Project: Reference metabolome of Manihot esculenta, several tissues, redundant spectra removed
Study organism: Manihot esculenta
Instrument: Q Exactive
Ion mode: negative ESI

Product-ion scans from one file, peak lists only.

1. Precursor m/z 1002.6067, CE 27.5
[78.959]=5
[152.996]=12
[255.233]=100
[483.273]=53

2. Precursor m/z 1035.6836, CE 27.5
[253.093]=9
[281.249]=100

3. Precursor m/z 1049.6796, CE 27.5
[78.959]=12
[224.069]=8
[255.233]=100
[480.310]=62

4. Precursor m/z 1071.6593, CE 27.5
[255.233]=13
[256.236]=5
[281.248]=22
[553.316]=100

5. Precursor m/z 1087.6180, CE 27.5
[78.959]=61
[96.969]=6
[152.996]=100
[433.236]=48

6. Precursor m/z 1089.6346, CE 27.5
[78.959]=60
[96.969]=5
[152.996]=100
[409.236]=44

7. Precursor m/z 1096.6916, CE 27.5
[78.959]=5
[281.249]=100
[506.325]=48

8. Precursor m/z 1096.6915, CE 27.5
[78.959]=13
[224.069]=9
[279.233]=7
[281.249]=100
[506.325]=67

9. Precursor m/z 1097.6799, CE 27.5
[78.959]=16
[224.070]=9
[279.233]=100
[504.310]=67

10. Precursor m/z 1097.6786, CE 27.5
[78.959]=5
[279.233]=100
[504.310]=50

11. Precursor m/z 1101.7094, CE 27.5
[78.959]=4
[281.249]=100
[506.325]=49

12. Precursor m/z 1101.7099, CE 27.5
[78.959]=14
[224.069]=9
[281.249]=100
[506.325]=67

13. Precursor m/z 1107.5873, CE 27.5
[78.959]=46
[96.970]=6
[152.996]=100
[431.221]=32

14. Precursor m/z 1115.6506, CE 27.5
[78.959]=48
[96.970]=6
[152.996]=100
[435.252]=34

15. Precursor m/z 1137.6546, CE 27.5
[78.959]=12
[152.996]=28
[255.233]=100
[483.273]=65

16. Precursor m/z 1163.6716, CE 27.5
[152.996]=28
[255.233]=100
[483.273]=71

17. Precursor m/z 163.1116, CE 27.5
[71.080]=12
[116.921]=13
[119.050]=100
[163.113]=52

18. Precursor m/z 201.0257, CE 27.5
[59.014]=100
[201.026]=16

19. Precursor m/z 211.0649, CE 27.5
[96.960]=100
[211.065]=46

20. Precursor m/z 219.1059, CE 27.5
[59.014]=100

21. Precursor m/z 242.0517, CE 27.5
[61.988]=100

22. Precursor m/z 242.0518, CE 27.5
[61.988]=100

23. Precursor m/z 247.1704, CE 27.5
[59.014]=1
[220.171]=1
[247.171]=100

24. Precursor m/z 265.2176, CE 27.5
[59.014]=4
[61.988]=2
[82.954]=1
[84.951]=2
[96.960]=4
[101.024]=2
[116.929]=3
[205.159]=2
[265.217]=100

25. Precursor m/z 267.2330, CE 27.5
[131.019]=1
[227.748]=1
[267.233]=100

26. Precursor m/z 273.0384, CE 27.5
[59.014]=6
[121.029]=100
[147.045]=7
[191.035]=61

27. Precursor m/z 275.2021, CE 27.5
[59.014]=15
[61.988]=2
[68.996]=14
[80.072]=2
[112.985]=9
[116.929]=30
[119.947]=2
[192.959]=9
[214.897]=3
[275.202]=100

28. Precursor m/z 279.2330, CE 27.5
[66.913]=1
[200.920]=1
[279.233]=100

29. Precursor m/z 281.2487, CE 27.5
[281.249]=100

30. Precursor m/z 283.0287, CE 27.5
[59.014]=100
[159.015]=7
[201.026]=68

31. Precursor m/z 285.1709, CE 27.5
[59.014]=100

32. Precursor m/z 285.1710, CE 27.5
[59.014]=100

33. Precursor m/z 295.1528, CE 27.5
[59.014]=33
[183.139]=22
[195.139]=21
[213.150]=100
[295.153]=11

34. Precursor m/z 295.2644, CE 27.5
[264.014]=1
[295.264]=100

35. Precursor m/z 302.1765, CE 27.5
[84.046]=100
[166.124]=56

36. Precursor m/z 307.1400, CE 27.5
[59.014]=100

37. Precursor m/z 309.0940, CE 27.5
[61.988]=100

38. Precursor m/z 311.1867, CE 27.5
[59.014]=100

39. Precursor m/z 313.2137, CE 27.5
[59.014]=100

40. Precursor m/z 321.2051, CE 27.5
[59.014]=55
[141.017]=7
[227.202]=5
[239.202]=100
[277.253]=10
[321.205]=23

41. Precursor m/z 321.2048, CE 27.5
[59.014]=28
[239.202]=100
[321.205]=19

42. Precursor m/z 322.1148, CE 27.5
[75.009]=100

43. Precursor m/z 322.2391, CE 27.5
[279.233]=100

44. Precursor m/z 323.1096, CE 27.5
[61.988]=100

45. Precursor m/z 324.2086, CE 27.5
[59.014]=23
[61.988]=100
[66.022]=18
[66.946]=15
[67.940]=17
[116.928]=30

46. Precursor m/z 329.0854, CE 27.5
[61.988]=100

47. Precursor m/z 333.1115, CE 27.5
[50.035]=7
[59.014]=10
[61.988]=72
[78.959]=12
[152.996]=15
[228.115]=9
[231.021]=8
[256.110]=100
[289.142]=25

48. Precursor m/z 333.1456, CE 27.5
[129.056]=100

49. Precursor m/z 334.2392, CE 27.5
[59.014]=100

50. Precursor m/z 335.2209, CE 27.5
[59.014]=26
[253.217]=100
[335.221]=18

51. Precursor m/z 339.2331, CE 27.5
[163.113]=100
[339.233]=44

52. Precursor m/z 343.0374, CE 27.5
[59.014]=100
[157.036]=5
[159.015]=7
[201.026]=74

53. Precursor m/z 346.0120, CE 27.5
[59.014]=27
[61.988]=100
[201.026]=5
[202.027]=8
[203.023]=9
[204.000]=33

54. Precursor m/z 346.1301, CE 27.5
[61.988]=100

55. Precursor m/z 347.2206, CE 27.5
[59.014]=22
[265.217]=100
[347.220]=21

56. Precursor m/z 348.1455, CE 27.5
[61.988]=100

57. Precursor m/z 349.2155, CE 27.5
[59.014]=94
[61.988]=82
[63.744]=81
[72.946]=76
[117.450]=92
[132.244]=82
[208.711]=100

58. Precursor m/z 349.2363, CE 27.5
[59.014]=17
[267.233]=100
[349.237]=21

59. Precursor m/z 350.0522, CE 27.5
[61.988]=100
[289.072]=5
[290.075]=7

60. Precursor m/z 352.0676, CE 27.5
[61.988]=100

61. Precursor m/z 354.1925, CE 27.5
[61.988]=100

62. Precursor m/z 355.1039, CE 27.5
[59.014]=100
[203.083]=5

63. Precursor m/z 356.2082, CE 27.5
[61.988]=100

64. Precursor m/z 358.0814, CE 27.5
[78.959]=15
[96.960]=100
[96.969]=26

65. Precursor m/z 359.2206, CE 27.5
[59.014]=24
[277.217]=100
[359.221]=18

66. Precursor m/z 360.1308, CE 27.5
[61.988]=100

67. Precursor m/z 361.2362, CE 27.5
[59.014]=20
[279.233]=100
[361.236]=20

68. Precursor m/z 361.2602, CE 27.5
[59.014]=100

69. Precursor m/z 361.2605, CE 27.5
[59.014]=100

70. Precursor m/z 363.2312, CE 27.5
[59.014]=36
[61.988]=26
[72.906]=15
[92.117]=26
[99.002]=18
[116.929]=100
[116.973]=29

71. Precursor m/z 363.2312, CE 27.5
[53.038]=15
[59.014]=88
[61.988]=30
[116.929]=100
[116.972]=80
[220.915]=25

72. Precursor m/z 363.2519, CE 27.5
[59.014]=17
[281.249]=100
[363.252]=19

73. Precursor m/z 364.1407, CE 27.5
[61.988]=100
[301.145]=6

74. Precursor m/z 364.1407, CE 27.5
[61.988]=100

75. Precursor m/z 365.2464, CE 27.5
[53.161]=18
[61.988]=100
[64.306]=23
[130.330]=21
[168.615]=23
[172.566]=23
[264.695]=24
[329.998]=28
[343.325]=24

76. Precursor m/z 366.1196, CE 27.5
[61.988]=100

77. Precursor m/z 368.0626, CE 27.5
[61.988]=100
[125.024]=4
[305.067]=6

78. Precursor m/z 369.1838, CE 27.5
[59.014]=100
[92.118]=21
[116.929]=27
[121.029]=23
[122.971]=18
[330.236]=34
[331.242]=25

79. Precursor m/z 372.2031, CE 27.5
[61.988]=100

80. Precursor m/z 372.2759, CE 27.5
[59.014]=100
[63.607]=58
[74.345]=52
[77.364]=55
[95.692]=60
[111.209]=56

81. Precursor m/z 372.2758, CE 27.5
[53.157]=69
[54.825]=97
[57.248]=82
[81.252]=79
[90.486]=79
[98.295]=88
[126.287]=93
[291.979]=92
[370.753]=100

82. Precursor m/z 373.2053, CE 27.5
[277.217]=100

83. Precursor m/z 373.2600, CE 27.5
[59.014]=100

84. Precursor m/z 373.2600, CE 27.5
[59.014]=100

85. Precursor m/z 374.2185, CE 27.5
[61.988]=100

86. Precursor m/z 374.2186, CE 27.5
[59.014]=7
[61.988]=100

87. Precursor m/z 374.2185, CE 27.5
[59.014]=6
[61.988]=100

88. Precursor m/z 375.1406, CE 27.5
[128.035]=100

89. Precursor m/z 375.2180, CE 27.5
[59.014]=100

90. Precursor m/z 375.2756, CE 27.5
[59.014]=100

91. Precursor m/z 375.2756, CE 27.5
[59.014]=100

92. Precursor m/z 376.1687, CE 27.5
[59.014]=21
[61.988]=100
[311.225]=8
[313.182]=6
[314.185]=4
[315.188]=7
[316.191]=5
[376.168]=14

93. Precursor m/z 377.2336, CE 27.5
[59.014]=100

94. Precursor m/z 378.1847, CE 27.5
[59.014]=100
[60.017]=7
[61.988]=45
[163.809]=5
[269.941]=5
[378.187]=17

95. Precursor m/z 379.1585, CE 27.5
[99.926]=67
[100.933]=5
[115.921]=30
[116.929]=100
[379.159]=47

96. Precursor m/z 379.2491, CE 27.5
[59.014]=100

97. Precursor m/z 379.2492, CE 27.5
[59.014]=100

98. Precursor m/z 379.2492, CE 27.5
[59.014]=100

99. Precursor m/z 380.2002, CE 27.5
[59.014]=100
[60.017]=5
[61.988]=24
[82.954]=29
[174.992]=20
[217.003]=63
[380.200]=14

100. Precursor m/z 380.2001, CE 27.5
[59.014]=100
[61.988]=10
[174.992]=23
[217.003]=73
